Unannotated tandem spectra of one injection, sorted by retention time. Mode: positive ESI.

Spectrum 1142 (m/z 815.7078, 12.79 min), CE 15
164.0174: 44, 184.0717: 46, 191.0630: 44, 226.0195: 57, 226.9555: 69, 296.0769: 126
451.3427: 57, 565.5247: 55, 573.4968: 57, 575.8170: 50, 605.1230: 75, 700.6114: 46
768.9816: 82, 815.7081: 999

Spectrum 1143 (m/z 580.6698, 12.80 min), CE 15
236.8955: 208, 288.9489: 221, 327.2095: 311, 338.8857: 415, 363.1585: 246, 375.1977: 234
379.9200: 260, 467.2019: 195, 524.4960: 584, 536.5026: 182, 538.7982: 921, 543.0178: 337
551.3113: 999, 580.6613: 584

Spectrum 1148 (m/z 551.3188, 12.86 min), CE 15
199.9709: 329, 207.0333: 202, 249.0322: 215, 249.1434: 291, 298.3470: 228, 299.3482: 228
383.1303: 645, 420.2872: 316, 451.2289: 316, 469.2029: 278, 485.1732: 379, 533.3400: 190
551.3149: 999

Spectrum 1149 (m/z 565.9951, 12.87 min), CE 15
118.0847: 433, 158.9630: 236, 183.0992: 245, 193.1247: 170, 218.9191: 358, 226.9580: 198
247.2084: 217, 313.3275: 188, 371.1658: 179, 536.3047: 160, 547.5155: 254, 551.2941: 358
565.9968: 999

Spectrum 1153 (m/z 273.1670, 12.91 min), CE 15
131.0263: 651, 136.1142: 976, 141.8973: 511, 149.0910: 581, 176.9889: 576, 188.1173: 627
192.9766: 511, 195.9213: 581, 201.0480: 604, 216.1321: 651, 216.9281: 929, 220.2031: 720
246.1075: 558, 273.1692: 999

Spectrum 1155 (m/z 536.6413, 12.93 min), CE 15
144.9051: 740, 278.7935: 370, 281.0555: 277, 282.0501: 351, 283.0490: 740, 294.3134: 333
323.8846: 296, 342.7703: 999, 391.0014: 277, 417.0110: 370, 467.1942: 388, 473.4679: 314

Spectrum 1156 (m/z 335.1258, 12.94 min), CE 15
174.0798: 555, 213.1088: 740, 214.1074: 703, 228.1234: 999, 239.1089: 703, 251.1080: 697
294.1433: 666, 319.1174: 851, 321.9819: 814, 335.1214: 518

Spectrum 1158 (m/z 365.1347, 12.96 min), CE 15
120.0049: 999, 121.9817: 642, 159.9667: 642, 206.2023: 660, 247.9596: 624, 274.2794: 660
296.2766: 856, 301.3046: 624, 310.1263: 678, 313.1568: 767, 329.3745: 678, 342.7486: 928
348.0663: 696, 348.6875: 696

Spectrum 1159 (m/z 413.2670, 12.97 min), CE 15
185.1881: 674, 282.7782: 441, 288.8355: 743, 300.3076: 465, 335.1495: 558, 344.9781: 720
347.7806: 511, 371.1616: 394, 372.1882: 790, 374.3020: 999, 377.1263: 697, 390.3483: 511
402.9737: 511, 413.2695: 850

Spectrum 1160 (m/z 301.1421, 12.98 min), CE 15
118.0631: 288, 174.8640: 559, 190.0587: 237, 190.1556: 254, 191.1450: 999, 201.1120: 254
242.1873: 372, 248.0690: 322, 259.2193: 305, 261.1169: 322, 262.1223: 254, 288.1209: 305

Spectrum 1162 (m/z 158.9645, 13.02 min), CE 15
115.0511: 539, 115.0551: 999, 131.0613: 906, 132.0669: 531, 146.9531: 749

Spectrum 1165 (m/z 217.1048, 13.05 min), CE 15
115.0577: 500, 131.0320: 226, 134.0732: 306, 135.0514: 319, 146.0959: 999, 163.0677: 435
167.9813: 354, 176.0929: 290, 176.1118: 482, 191.0748: 306

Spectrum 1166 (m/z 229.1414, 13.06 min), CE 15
106.0290: 480, 108.0818: 628, 127.0536: 446, 133.0423: 542, 136.0902: 571, 145.0767: 457
148.0721: 999, 159.0943: 599, 161.0599: 400, 175.0298: 542, 188.1435: 685, 213.1192: 400
214.1338: 542, 229.1423: 400

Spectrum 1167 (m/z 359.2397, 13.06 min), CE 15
161.0960: 40, 186.1499: 67, 209.0757: 37, 235.9747: 40, 268.3020: 119, 273.1268: 50
316.1862: 45, 320.1524: 57, 326.9681: 37, 327.7008: 112, 338.3699: 55, 344.2942: 97
359.2400: 999

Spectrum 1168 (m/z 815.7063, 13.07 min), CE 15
121.1014: 112, 123.1196: 155, 225.2204: 132, 309.1105: 99, 516.0013: 102, 545.4467: 96
552.5081: 129, 573.4836: 96, 588.6793: 99, 712.7053: 105, 752.8723: 168, 769.4807: 96
815.6979: 194, 815.7171: 999

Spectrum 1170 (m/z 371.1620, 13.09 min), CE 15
131.1734: 599, 181.0917: 569, 191.9022: 584, 195.2519: 569, 239.2322: 569, 252.2382: 553
252.8009: 599, 273.9893: 492, 280.8542: 707, 292.9824: 522, 296.7956: 492, 296.9650: 645
344.7294: 522, 364.1458: 999

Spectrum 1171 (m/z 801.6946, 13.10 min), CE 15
260.0996: 98, 319.9324: 102, 351.8002: 71, 382.6701: 98, 388.1425: 86, 523.4764: 134
571.8204: 67, 587.9978: 67, 648.7193: 140, 655.3637: 73, 726.8323: 125, 742.9843: 67
801.6877: 999, 801.7017: 299

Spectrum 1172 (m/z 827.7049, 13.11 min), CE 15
303.1606: 60, 455.1277: 51, 491.2735: 66, 511.3884: 55, 521.8751: 84, 525.1802: 89
551.4977: 82, 571.4754: 126, 572.4697: 69, 574.4980: 53, 690.8545: 73, 692.1653: 55
783.0456: 80, 827.7083: 999

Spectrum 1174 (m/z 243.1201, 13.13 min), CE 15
107.0696: 447, 124.0848: 999, 134.0779: 325, 142.0533: 210, 156.0447: 486, 157.0892: 486
200.1205: 223, 200.1428: 250, 201.0448: 526, 212.1435: 197, 226.0808: 381, 228.1146: 210

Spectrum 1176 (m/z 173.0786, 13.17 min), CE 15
107.0369: 615, 114.1181: 461, 115.1469: 461, 118.9440: 615, 132.0810: 871, 136.9796: 461
137.0038: 897, 148.0773: 999, 151.0070: 487, 154.0670: 768, 157.0731: 487, 157.8296: 743
161.0945: 768, 168.1805: 763

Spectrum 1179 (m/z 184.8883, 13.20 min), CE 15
118.0615: 857, 119.0615: 928, 127.0534: 634, 131.0861: 535, 141.0401: 535, 143.8637: 607
145.0739: 500, 159.0372: 928, 160.0891: 999, 166.1573: 892, 172.1071: 642

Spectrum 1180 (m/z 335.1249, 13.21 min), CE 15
185.8878: 560, 198.0957: 560, 199.0848: 707, 213.1125: 999, 234.1041: 825, 235.1075: 648
237.1116: 501, 247.0788: 766, 254.1369: 648, 261.1132: 737, 269.0404: 501, 275.1958: 412
278.1442: 619, 311.1560: 530

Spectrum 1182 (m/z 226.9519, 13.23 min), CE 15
121.0926: 507, 123.0041: 876, 123.8949: 507, 124.0881: 461, 137.8956: 492, 148.0868: 999
154.8210: 584, 155.1337: 476, 160.0177: 507, 165.0435: 461, 184.9185: 569, 188.2400: 538
207.8885: 645, 212.1156: 707

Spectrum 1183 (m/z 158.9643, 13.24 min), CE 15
121.0779: 432, 121.0895: 500, 123.0937: 545, 126.8361: 500, 128.0490: 749, 129.0666: 655
131.0751: 999, 132.0834: 477, 136.0864: 363, 145.0766: 500, 147.1036: 341, 148.0869: 341
156.8827: 341, 157.0918: 977

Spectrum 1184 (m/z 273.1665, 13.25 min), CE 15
111.8698: 837, 131.0706: 432, 165.1110: 513, 185.1522: 648, 187.0334: 486, 189.1094: 459
191.0931: 621, 196.0771: 729, 218.1342: 648, 228.1522: 432, 230.1540: 810, 273.1704: 999

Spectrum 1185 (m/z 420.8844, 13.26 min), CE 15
158.9629: 733, 158.9701: 444, 204.0604: 488, 216.9182: 514, 216.9246: 586, 264.1234: 733
285.8713: 577, 305.1385: 710, 317.9944: 755, 339.1500: 577, 339.1621: 444, 341.2596: 621
363.1377: 577, 366.1408: 999

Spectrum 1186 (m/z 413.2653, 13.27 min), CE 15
184.8877: 999, 190.1220: 406, 213.0089: 283, 227.0247: 372, 260.1183: 339, 274.1110: 271
276.9358: 423, 313.2326: 491, 341.2079: 305, 359.2415: 339, 371.7540: 542, 372.1613: 745
391.0685: 626, 413.2613: 847

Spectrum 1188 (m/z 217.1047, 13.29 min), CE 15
101.9243: 583, 115.9977: 734, 127.9084: 659, 130.0991: 753, 137.9880: 678, 142.0641: 734
149.0775: 639, 150.1147: 734, 159.8659: 866, 161.9491: 659, 175.1081: 602, 198.1316: 791
201.2059: 583, 217.1050: 999

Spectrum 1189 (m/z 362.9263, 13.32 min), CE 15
151.1089: 470, 155.1056: 270, 158.9663: 313, 183.1146: 299, 201.1161: 269, 203.0546: 999
206.1386: 256, 220.1387: 726, 223.0903: 238, 251.0494: 555, 265.0772: 413, 307.1772: 242
316.3045: 456, 347.1620: 270

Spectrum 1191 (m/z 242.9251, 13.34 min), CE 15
119.0540: 155, 124.0855: 999, 124.0907: 555, 148.0833: 130, 160.1088: 290, 171.0898: 144
172.0860: 109, 172.1089: 130, 173.0830: 150, 173.1161: 150, 175.1320: 135, 186.0994: 150
191.0934: 104, 212.1198: 171

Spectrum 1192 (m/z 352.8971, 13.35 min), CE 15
107.0616: 105, 124.0852: 224, 124.0897: 221, 133.0714: 107, 148.0880: 184, 189.1109: 152
190.1217: 140, 193.0756: 114, 213.1135: 318, 215.0929: 124, 216.0974: 116, 230.1400: 999
231.1229: 149, 255.1225: 147

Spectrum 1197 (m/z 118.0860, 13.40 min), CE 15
118.0663: 999

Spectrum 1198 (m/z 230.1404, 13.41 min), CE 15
111.1484: 305, 118.9203: 329, 124.9631: 305, 130.8896: 999, 131.9102: 534, 132.9063: 232
140.9160: 317, 148.0871: 560, 149.9167: 292, 150.9473: 560, 172.8868: 329, 189.1111: 512
195.9119: 268, 230.1374: 305

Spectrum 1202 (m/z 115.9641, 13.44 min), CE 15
109.0158: 999

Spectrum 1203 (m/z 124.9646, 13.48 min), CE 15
115.4943: 999

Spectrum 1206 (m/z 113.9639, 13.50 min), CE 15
102.0566: 477, 105.1105: 999, 106.9889: 515

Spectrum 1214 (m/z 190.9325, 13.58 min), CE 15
107.0503: 444, 109.9695: 912, 132.9035: 416, 167.8944: 999, 173.9200: 635

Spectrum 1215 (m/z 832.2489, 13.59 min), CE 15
285.0289: 509, 403.7834: 418, 456.4568: 400, 469.8427: 454, 531.9681: 818, 538.4705: 763
593.0331: 472, 609.7328: 599, 642.2388: 618, 648.3234: 999, 650.2992: 618, 713.5526: 618
769.2523: 436, 832.2490: 581

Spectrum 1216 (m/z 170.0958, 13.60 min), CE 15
103.9491: 909, 116.9312: 576, 127.9715: 999, 147.0663: 606

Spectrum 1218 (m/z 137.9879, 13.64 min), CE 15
114.1010: 282, 116.0222: 242, 117.0710: 333, 132.0332: 250, 133.9044: 999

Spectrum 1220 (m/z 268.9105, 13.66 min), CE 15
128.8956: 822, 144.8836: 548, 149.9068: 564, 150.9137: 790, 156.8935: 493, 174.8939: 999
182.9339: 548, 187.0717: 387, 188.9153: 403, 190.8723: 596, 193.8666: 660, 198.9275: 387
210.9311: 500, 230.8705: 564

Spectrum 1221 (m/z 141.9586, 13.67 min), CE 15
102.0126: 999

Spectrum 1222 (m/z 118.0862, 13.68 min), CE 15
116.3767: 999

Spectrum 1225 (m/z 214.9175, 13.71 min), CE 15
100.9323: 573, 103.9464: 314, 104.9125: 999, 124.9562: 168, 132.0885: 157, 132.9011: 281
134.9447: 415, 136.9298: 329, 145.8591: 168, 154.9249: 168, 161.0885: 168, 171.9569: 348
191.8742: 213, 194.9070: 382

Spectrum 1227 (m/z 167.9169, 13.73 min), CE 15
108.9622: 271, 112.9589: 999, 151.0538: 322, 152.0614: 610

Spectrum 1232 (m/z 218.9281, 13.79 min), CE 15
111.0818: 181, 118.9197: 999, 120.9236: 205, 120.9541: 589, 136.9319: 810, 138.9651: 605
144.9265: 370, 155.9935: 291, 167.9142: 220, 171.9255: 212, 172.9101: 228, 177.0331: 527
205.8400: 189, 209.9863: 189

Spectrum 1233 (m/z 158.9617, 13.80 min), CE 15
121.0198: 414, 133.9766: 999, 155.0489: 475

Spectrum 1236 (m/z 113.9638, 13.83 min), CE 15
100.1917: 619, 103.4278: 666, 103.7251: 357, 105.8952: 999, 112.1079: 333

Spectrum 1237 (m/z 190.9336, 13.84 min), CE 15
106.9831: 797, 132.9023: 639, 135.0385: 596, 136.0469: 999, 150.9151: 639

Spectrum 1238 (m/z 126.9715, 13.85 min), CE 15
111.6983: 999

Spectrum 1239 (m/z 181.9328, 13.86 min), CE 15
100.9578: 999, 130.9544: 943, 132.0383: 583, 141.9210: 416, 171.8597: 583

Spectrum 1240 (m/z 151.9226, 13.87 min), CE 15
107.4162: 287, 112.9680: 270, 113.9624: 999, 113.9681: 283

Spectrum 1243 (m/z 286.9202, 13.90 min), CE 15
157.8982: 96, 170.8669: 104, 174.8931: 125, 200.7999: 88, 208.8634: 88, 209.8742: 999
210.8725: 153, 210.8827: 85, 211.8699: 150, 213.8947: 192, 227.8820: 155, 228.8760: 85
232.8520: 99, 263.7836: 83

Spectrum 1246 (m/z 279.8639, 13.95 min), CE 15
134.9097: 398, 148.9223: 203, 149.9084: 473, 175.8884: 255, 180.9213: 999, 180.9351: 293
195.9135: 263, 198.9280: 607, 199.9238: 225, 201.0447: 263, 216.9388: 285, 225.9459: 240
245.8951: 278, 264.8033: 210

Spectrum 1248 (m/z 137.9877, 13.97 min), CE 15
100.9600: 663, 100.9902: 666, 104.9018: 999, 117.8630: 692, 117.8776: 871

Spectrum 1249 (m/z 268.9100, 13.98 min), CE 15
132.9061: 768, 149.9085: 355, 166.9315: 573, 176.8604: 412, 191.8766: 355, 192.8691: 999
198.9173: 378, 208.9329: 527, 210.8802: 779, 212.1358: 378, 212.8935: 424, 223.8734: 309
228.8902: 470, 265.8042: 412

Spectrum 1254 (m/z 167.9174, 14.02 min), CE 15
100.8936: 999, 110.0703: 234, 114.9547: 214, 115.0748: 198, 116.9693: 295, 122.1198: 423
133.0510: 144, 133.9817: 150, 138.0442: 297, 157.1407: 171, 159.9231: 144, 161.1958: 126

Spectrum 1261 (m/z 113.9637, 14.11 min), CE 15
109.0476: 999

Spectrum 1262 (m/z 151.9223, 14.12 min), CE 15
113.9632: 999

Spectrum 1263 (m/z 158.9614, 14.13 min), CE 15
119.0871: 675, 119.5002: 599, 133.0638: 999

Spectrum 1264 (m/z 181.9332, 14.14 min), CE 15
101.9483: 430, 102.9216: 564, 103.0146: 430, 108.9961: 487, 142.9639: 687, 144.9224: 999

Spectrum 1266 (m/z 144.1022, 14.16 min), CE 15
102.0102: 351, 104.3288: 296, 115.9945: 314, 121.5931: 370, 126.4037: 481, 129.2906: 721
144.1004: 999

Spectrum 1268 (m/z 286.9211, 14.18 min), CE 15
111.8904: 65, 174.8972: 138, 198.9328: 69, 203.8681: 67, 209.8735: 999, 210.8713: 206
210.8809: 137, 211.8715: 67, 212.8688: 140, 227.8820: 125, 227.8871: 102, 229.8727: 67
245.8776: 75, 250.8979: 77

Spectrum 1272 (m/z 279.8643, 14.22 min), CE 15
148.9252: 317, 149.9084: 336, 150.9120: 394, 180.9193: 999, 198.9310: 480, 199.1541: 442
201.0428: 547, 209.8736: 788, 209.9395: 355, 210.1190: 461, 212.8620: 519, 254.8163: 432
266.9589: 307, 278.2584: 403

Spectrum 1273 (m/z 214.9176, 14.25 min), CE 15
118.9203: 999, 119.0872: 366, 131.9512: 350, 134.9420: 416, 135.9449: 416, 136.9292: 616
151.9346: 283, 155.9897: 533, 167.9146: 916, 168.9267: 450, 201.9460: 649, 205.8316: 250

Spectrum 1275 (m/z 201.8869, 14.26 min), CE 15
104.9405: 489, 115.0215: 999, 116.9716: 421, 118.9167: 340, 125.9398: 978, 128.9106: 404
130.9093: 298, 144.8704: 765, 156.9769: 446, 163.9227: 319, 171.9254: 383, 182.9325: 361
190.2216: 319

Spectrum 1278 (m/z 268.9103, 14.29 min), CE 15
106.8867: 442, 139.9406: 899, 149.9058: 856, 150.9165: 628, 158.8939: 457, 167.9184: 614
182.9367: 871, 183.9378: 571, 192.9135: 442, 194.9111: 999, 204.8809: 485, 205.2178: 557
246.2177: 428, 254.9263: 657

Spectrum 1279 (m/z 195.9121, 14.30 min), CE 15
113.9632: 386, 114.9356: 403, 120.9428: 263, 120.9508: 455, 120.9540: 684, 130.9544: 999
140.9609: 263, 142.9665: 263, 151.0506: 365, 158.1939: 438, 158.9678: 333, 164.0706: 350

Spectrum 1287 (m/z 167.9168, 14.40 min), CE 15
112.9236: 896, 112.9563: 999, 152.0225: 655, 160.5046: 655

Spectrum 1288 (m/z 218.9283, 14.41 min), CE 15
118.9226: 634, 118.9841: 975, 122.0103: 999, 124.1276: 560, 131.9153: 512, 132.9028: 552
132.9085: 471, 136.9322: 828, 136.9397: 512, 138.9639: 804, 149.9059: 682, 150.0396: 511
157.9393: 853, 209.8731: 585

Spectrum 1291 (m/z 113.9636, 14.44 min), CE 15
103.4229: 999

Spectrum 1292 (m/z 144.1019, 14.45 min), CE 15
117.5222: 246, 144.1027: 999

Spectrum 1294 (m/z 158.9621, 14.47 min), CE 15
116.9278: 266, 132.9024: 999

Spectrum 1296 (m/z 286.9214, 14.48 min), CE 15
100.8590: 192, 105.0111: 169, 131.1079: 82, 192.8712: 171, 193.8719: 144, 194.8701: 99
209.8743: 999, 210.8732: 143, 210.8813: 91, 212.8703: 87, 227.8857: 354, 229.8821: 101
245.8901: 133, 285.1974: 82

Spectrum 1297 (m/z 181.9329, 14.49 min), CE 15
102.9329: 682, 123.8977: 999, 140.0545: 575, 162.9360: 826

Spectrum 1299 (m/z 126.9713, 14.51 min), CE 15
108.9825: 739, 110.8927: 999

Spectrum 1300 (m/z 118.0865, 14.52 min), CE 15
118.0810: 278, 118.0847: 999

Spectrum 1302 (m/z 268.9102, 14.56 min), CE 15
112.8949: 640, 133.9042: 736, 141.8144: 792, 149.9068: 736, 161.1790: 479, 162.9296: 773
166.0754: 423, 169.8165: 460, 180.9240: 479, 198.9306: 736, 210.8776: 999, 211.8994: 736
244.9022: 479, 247.8037: 423

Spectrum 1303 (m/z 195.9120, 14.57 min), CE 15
104.9627: 133, 106.0651: 138, 116.9266: 195, 117.9345: 159, 118.9203: 325, 120.9549: 911
132.9027: 186, 138.9633: 999, 140.9605: 310, 165.2120: 186

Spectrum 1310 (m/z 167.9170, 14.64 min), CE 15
113.9656: 621, 116.9314: 644, 150.9189: 999, 155.0740: 598

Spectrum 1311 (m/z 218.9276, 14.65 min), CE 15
105.0716: 210, 118.9203: 224, 128.0625: 490, 132.8745: 448, 132.9018: 406, 133.9145: 626
136.9304: 999, 136.9338: 716, 147.9164: 364, 150.9137: 364, 151.9215: 672, 203.1107: 278
205.0841: 364, 207.0292: 279

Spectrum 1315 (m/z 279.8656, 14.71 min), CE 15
126.8761: 315, 143.0809: 415, 171.0352: 755, 196.8952: 300, 198.9318: 667, 201.0468: 999
209.8689: 523, 209.8773: 406, 212.9344: 466, 217.8764: 466, 220.8797: 403, 220.9015: 315
221.0950: 415, 231.8215: 352

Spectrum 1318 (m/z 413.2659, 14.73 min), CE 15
249.8367: 999, 258.8270: 266, 261.9726: 244, 276.9205: 414, 288.8048: 457, 298.3710: 298
301.8578: 244, 311.8356: 638, 327.2936: 266, 327.8157: 489, 328.8030: 330, 337.8378: 361
342.2967: 266, 356.8925: 330

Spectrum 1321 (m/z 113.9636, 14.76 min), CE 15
100.4043: 999

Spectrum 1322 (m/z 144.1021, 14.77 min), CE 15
131.7170: 595, 144.1026: 999

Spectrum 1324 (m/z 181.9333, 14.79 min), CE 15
121.5397: 517, 133.9234: 722, 136.9579: 999

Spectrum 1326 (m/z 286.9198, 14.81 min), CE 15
100.1381: 67, 145.1496: 67, 155.8903: 69, 160.9198: 93, 162.0641: 67, 201.2369: 97
205.1344: 134, 209.8740: 999, 210.8777: 169, 210.8830: 127, 211.8718: 255, 212.8776: 190
227.8852: 253, 250.8998: 83

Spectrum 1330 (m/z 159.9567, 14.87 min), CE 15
115.0233: 932, 141.9006: 999

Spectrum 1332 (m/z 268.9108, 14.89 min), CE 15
125.9374: 339, 132.9043: 487, 133.9082: 426, 140.0895: 524, 149.9326: 353, 152.9057: 341
187.9240: 426, 210.8828: 999, 228.9103: 804, 229.8772: 341, 229.9914: 451, 256.9151: 390
257.9398: 426, 263.9550: 414

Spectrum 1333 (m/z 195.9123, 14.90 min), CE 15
120.9540: 999, 121.1626: 366, 140.9027: 183, 160.9336: 341, 180.9904: 536

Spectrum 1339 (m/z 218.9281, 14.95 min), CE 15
118.9179: 284, 118.9230: 999, 122.9702: 743, 128.0976: 371, 132.9041: 557, 134.9405: 456
136.9313: 996, 140.9230: 338, 144.8684: 287, 156.8906: 304, 163.1109: 355, 165.0126: 692
190.9216: 456, 206.1159: 405

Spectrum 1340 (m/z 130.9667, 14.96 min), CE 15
130.0637: 999

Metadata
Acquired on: Waters SYNAPT G2-S
